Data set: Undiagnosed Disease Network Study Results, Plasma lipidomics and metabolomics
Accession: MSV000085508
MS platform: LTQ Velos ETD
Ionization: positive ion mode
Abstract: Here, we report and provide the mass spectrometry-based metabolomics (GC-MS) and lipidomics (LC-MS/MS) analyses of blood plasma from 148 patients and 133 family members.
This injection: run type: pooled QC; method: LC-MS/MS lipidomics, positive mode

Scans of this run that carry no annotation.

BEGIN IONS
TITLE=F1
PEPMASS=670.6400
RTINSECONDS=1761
653.542 49
652.665 100
635.470 13
634.728 9
613.251 9
612.302 25
611.319 18
610.402 13
594.451 8
581.648 6
565.200 7
555.364 8
532.586 18
523.443 10
484.931 6
439.309 9
425.402 8
397.440 9
383.149 6
371.457 36
369.235 34
353.145 7
313.330 24
311.349 25
303.249 35
285.323 11
284.305 26
283.248 33
END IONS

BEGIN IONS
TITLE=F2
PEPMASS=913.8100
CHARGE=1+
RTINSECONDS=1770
656.652 17
655.628 6
630.603 44
629.607 26
628.635 100
627.678 45
608.667 4
607.700 2
606.653 9
605.618 4
600.607 12
599.617 7
END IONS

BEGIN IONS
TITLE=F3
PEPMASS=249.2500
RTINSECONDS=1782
231.115 10
132.143 100
118.125 29
END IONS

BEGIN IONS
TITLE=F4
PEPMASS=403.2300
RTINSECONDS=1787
386.205 2
385.307 8
384.422 4
345.204 2
343.088 3
329.171 19
284.302 27
283.300 100
END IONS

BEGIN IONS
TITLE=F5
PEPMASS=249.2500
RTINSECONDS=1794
231.140 11
207.181 2
189.243 2
132.136 100
118.119 27
END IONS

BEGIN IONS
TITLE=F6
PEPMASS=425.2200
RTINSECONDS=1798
408.343 17
407.314 52
406.435 12
389.266 8
381.313 7
379.292 7
369.245 7
367.226 17
366.214 8
365.209 100
351.171 7
343.102 6
337.233 14
323.143 5
311.122 8
309.183 9
295.157 13
293.115 6
281.166 7
279.304 5
267.180 5
253.172 6
251.204 6
239.286 6
237.135 10
209.117 5
195.149 5
123.043 5
END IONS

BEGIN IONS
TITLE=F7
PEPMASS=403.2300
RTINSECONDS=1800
386.304 3
385.310 11
384.395 5
361.198 3
343.191 4
329.142 23
284.314 29
283.309 100
END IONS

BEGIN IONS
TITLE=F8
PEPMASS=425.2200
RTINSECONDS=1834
408.289 21
407.274 55
406.343 11
389.321 10
381.164 5
379.273 6
367.240 14
366.288 8
365.184 100
363.270 5
351.124 9
343.228 7
337.226 12
325.171 5
323.144 5
311.231 6
309.104 5
307.138 5
295.102 14
293.289 5
281.152 6
253.227 6
239.114 7
237.180 5
223.051 7
209.090 5
137.002 5
123.053 7
END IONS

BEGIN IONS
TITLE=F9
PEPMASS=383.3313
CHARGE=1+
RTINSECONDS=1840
383.332 100
365.274 11
355.252 1
347.205 1
339.046 1
337.300 1
327.060 3
325.154 1
323.137 3
309.197 1
301.175 1
295.178 2
285.231 1
271.238 1
269.148 1
257.311 1
253.186 2
251.188 1
247.222 1
239.207 1
225.118 1
209.155 1
191.130 1
163.135 1
157.146 1
137.126 1
123.055 1
81.083 1
END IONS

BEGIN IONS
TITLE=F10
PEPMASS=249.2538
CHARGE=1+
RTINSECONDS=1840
231.163 11
189.111 2
132.134 100
118.104 29
END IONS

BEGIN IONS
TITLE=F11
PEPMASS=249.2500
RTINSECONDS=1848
231.107 10
132.116 100
118.117 28
END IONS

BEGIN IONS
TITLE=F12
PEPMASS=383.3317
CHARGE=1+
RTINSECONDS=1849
366.253 8
365.297 100
355.280 8
347.233 7
341.263 8
337.251 6
327.033 21
325.213 10
323.151 24
309.055 8
301.151 10
295.122 13
283.230 6
267.200 5
253.157 16
251.174 7
247.272 12
239.248 6
237.160 5
225.135 5
211.141 6
183.191 7
181.034 5
163.147 12
157.091 13
137.087 7
123.112 8
END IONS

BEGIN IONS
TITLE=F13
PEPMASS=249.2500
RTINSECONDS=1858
231.100 11
189.061 3
132.133 100
118.112 26
END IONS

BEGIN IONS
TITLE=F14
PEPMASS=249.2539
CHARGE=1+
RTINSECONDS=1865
231.123 10
207.136 2
203.161 2
189.077 3
132.112 100
118.115 29
END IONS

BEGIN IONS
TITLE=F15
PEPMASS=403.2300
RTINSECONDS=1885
386.299 3
385.323 16
384.340 4
367.380 2
361.271 3
345.161 2
343.250 4
329.149 29
284.294 30
283.298 100
END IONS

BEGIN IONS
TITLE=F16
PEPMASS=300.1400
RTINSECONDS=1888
283.183 100
282.238 77
281.277 4
265.237 5
264.191 10
259.027 6
258.311 7
256.106 6
255.308 5
254.219 13
244.267 5
243.301 5
242.094 5
241.242 6
240.213 42
239.267 3
238.204 3
226.219 6
225.284 5
224.239 4
215.174 5
214.033 5
212.101 4
208.258 4
200.200 41
199.113 38
183.191 6
170.205 6
END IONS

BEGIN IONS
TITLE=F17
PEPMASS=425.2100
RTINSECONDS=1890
408.346 16
407.309 63
406.458 13
389.418 5
383.279 7
381.059 8
379.321 9
367.172 18
366.342 9
365.222 100
363.229 5
351.213 9
343.172 5
337.260 16
311.195 9
295.123 17
293.314 6
281.218 7
277.215 5
267.165 9
265.152 5
253.225 5
251.062 6
239.294 6
237.161 7
223.168 6
181.105 6
123.166 8
END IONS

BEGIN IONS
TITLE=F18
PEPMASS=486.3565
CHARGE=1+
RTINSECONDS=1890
353.059 50
344.971 49
329.177 64
311.297 89
283.264 100
145.133 45
123.879 50
123.041 59
121.036 49
100.861 46
99.884 45
98.978 46
END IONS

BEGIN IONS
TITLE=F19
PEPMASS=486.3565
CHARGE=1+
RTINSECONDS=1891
477.520 10
469.255 68
468.305 50
467.375 5
451.319 14
450.296 5
444.183 4
442.193 5
441.426 6
440.195 4
428.160 12
427.199 5
426.202 19
425.499 4
412.243 3
401.064 17
400.050 5
399.166 100
397.411 4
380.185 3
367.356 5
359.346 5
354.274 3
351.184 3
338.312 4
329.218 3
255.102 4
226.037 3
END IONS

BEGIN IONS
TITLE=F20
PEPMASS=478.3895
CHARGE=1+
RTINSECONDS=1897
478.386 100
469.513 8
461.330 63
460.432 50
459.488 10
443.318 16
442.304 8
437.252 6
435.225 7
434.382 6
433.378 3
421.268 13
420.153 11
419.237 16
418.366 19
417.463 10
415.252 7
397.150 4
394.111 5
393.012 15
391.270 7
390.322 3
365.227 4
363.266 4
361.290 4
348.308 3
337.350 3
291.124 4
END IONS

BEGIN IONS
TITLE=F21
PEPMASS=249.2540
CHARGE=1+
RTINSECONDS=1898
231.117 11
207.108 2
189.118 3
132.129 100
118.093 27
END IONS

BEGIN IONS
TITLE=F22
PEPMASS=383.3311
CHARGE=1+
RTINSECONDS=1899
366.229 7
365.285 100
355.250 5
347.222 5
339.262 5
337.216 7
327.093 17
325.245 8
323.207 27
321.259 5
309.192 7
301.288 10
295.150 15
283.219 6
271.180 6
267.171 6
253.137 16
247.292 12
245.198 5
239.122 8
171.108 5
157.072 9
137.118 6
109.089 5
END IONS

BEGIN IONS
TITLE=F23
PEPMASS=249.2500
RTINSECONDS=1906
231.176 12
132.101 100
118.098 30
END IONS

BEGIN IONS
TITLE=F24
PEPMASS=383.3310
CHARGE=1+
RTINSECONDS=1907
366.259 6
365.247 100
347.168 6
341.253 6
339.126 5
337.269 8
327.160 24
325.155 10
323.256 23
309.186 9
301.275 9
295.077 15
271.174 6
253.247 15
251.211 7
247.188 13
239.241 9
225.180 5
223.174 5
213.235 6
211.073 6
197.153 7
177.199 6
163.159 9
157.085 11
136.984 7
123.035 7
109.119 6
END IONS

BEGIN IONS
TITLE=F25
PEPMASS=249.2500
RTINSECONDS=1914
249.251 3
231.130 11
203.157 2
132.144 100
118.113 27
END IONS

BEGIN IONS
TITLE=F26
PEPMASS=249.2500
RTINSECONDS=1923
231.149 11
203.258 2
132.121 100
118.121 30
END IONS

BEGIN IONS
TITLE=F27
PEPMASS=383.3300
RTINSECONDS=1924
366.303 5
365.291 100
347.214 8
341.302 5
337.308 8
327.115 25
325.178 9
323.133 22
311.206 5
309.288 8
301.357 7
295.157 11
271.197 5
267.169 6
253.159 15
251.157 8
247.311 10
239.215 6
237.199 5
223.043 5
211.180 5
183.100 6
175.153 5
157.135 12
137.101 6
123.159 9
109.109 5
95.107 5
END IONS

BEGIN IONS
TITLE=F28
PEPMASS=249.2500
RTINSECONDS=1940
231.124 11
189.147 2
132.129 100
118.103 29
END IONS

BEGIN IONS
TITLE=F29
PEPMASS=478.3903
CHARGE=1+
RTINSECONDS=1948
478.395 100
469.657 10
462.090 3
461.319 50
460.428 52
459.557 10
443.213 18
442.182 6
435.287 6
434.316 6
433.451 4
421.161 12
420.306 10
419.179 19
418.235 15
417.479 8
415.392 4
394.098 3
393.261 10
391.275 9
365.249 5
363.255 5
351.206 3
348.346 3
347.216 4
335.138 3
307.183 3
289.041 3
END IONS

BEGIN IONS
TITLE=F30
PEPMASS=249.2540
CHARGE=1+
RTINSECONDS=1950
231.174 11
207.136 2
203.205 2
189.165 2
132.148 100
118.124 32
END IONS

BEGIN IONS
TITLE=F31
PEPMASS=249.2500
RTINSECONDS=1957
231.187 11
189.104 2
132.128 100
118.138 27
END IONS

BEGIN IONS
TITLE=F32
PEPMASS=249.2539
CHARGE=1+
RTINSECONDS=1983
231.135 11
189.095 3
132.112 100
118.147 28
END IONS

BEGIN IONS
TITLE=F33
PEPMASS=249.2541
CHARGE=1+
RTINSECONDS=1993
231.226 11
221.084 2
132.129 100
118.124 27
END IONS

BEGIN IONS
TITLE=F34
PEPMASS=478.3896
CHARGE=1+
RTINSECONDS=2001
478.387 100
469.333 4
461.296 60
460.400 42
459.489 10
450.450 3
443.249 11
442.257 3
437.286 6
436.414 3
435.288 4
434.388 4
433.294 6
422.202 3
421.216 13
420.157 7
419.164 16
418.235 18
417.241 6
415.066 8
404.404 3
397.103 6
393.209 9
391.269 4
365.291 6
348.409 4
307.212 3
265.218 4
END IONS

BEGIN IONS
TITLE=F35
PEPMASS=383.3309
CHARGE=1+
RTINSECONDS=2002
366.314 6
365.351 100
347.219 8
337.267 7
327.122 26
325.204 10
323.226 20
311.238 5
309.183 8
301.219 10
295.165 12
283.266 6
271.249 6
269.191 5
253.130 14
251.186 6
247.284 12
239.212 6
237.146 5
211.172 6
209.134 5
163.161 9
157.113 11
137.131 5
123.037 10
END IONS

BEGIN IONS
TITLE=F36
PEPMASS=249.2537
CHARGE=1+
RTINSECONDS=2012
231.190 10
221.217 2
207.151 2
132.136 100
118.121 28
END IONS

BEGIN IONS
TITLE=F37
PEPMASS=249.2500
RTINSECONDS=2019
231.167 10
203.236 2
189.200 3
132.127 100
118.143 28
END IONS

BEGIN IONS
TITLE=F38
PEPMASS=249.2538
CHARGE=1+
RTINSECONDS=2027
231.168 10
203.225 2
132.101 100
118.116 27
END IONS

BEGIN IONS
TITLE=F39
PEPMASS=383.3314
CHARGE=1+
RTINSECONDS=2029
366.196 7
365.254 100
347.232 8
341.223 5
339.302 7
337.263 8
327.103 25
325.222 11
323.153 27
311.285 5
309.273 5
301.209 9
295.209 14
281.242 6
271.294 6
253.234 15
251.164 5
247.193 11
239.206 8
225.089 6
211.137 5
183.103 5
179.205 5
163.143 10
157.150 10
137.102 7
123.134 7
107.095 5
END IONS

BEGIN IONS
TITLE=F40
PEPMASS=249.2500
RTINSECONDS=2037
249.250 3
231.129 11
207.120 2
203.154 3
189.099 2
132.100 100
118.097 29
END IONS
